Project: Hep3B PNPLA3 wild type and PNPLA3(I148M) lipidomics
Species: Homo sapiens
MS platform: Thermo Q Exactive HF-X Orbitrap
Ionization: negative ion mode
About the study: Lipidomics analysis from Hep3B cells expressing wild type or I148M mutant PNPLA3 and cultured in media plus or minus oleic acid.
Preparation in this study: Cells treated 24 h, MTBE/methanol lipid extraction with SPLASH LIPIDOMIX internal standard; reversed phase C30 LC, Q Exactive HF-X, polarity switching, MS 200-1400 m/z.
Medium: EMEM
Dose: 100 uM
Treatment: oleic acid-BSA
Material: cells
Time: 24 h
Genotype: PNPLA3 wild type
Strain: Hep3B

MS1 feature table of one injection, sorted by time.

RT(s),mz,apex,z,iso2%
906,283.264,8.3e4,-,-
906,739.555,6.4e4,-,-
906,692.584,6.2e4,-,-
906,1263.045,5.9e4,-,-
906,211.097,5.7e4,-,-
906,682.598,5.7e4,-,-
906,309.171,5.6e4,-,-
906,1356.723,5.3e4,-,-
906,212.881,5.2e4,-,-
906,412.388,4.5e4,-,-
906,313.275,4.3e4,-,-
907,784.587,2.7e5,1,-
907,629.492,1.5e5,-,-
907,454.435,1.4e5,-,-
907,657.509,1.3e5,-,-
907,297.153,1.3e5,-,-
907,1288.736,1.3e5,1,-
907,249.030,1.1e5,-,-
907,1204.791,8.7e4,1,-
907,1142.734,8.5e4,1,-
907,715.552,8.1e4,-,-
907,508.876,6.9e4,-,-
907,267.010,6.8e4,-,-
907,784.642,6.8e4,-,-
907,313.238,6.4e4,-,-
907,745.564,5.9e4,-,-
907,707.508,5.7e4,-,-
907,396.891,5.5e4,-,-
907,576.863,5.1e4,-,-
907,509.458,4.5e4,-,-
907,767.580,4.5e4,-,-
908,1106.756,3.1e5,1,20
908,362.941,1.9e5,1,-
908,743.595,1.8e5,-,-
908,288.936,1.2e5,-,-
908,455.411,7.3e4,-,-
908,210.884,7.3e4,-,-
908,271.228,7.3e4,-,-
908,477.161,6.6e4,-,-
908,311.223,6.3e4,-,-
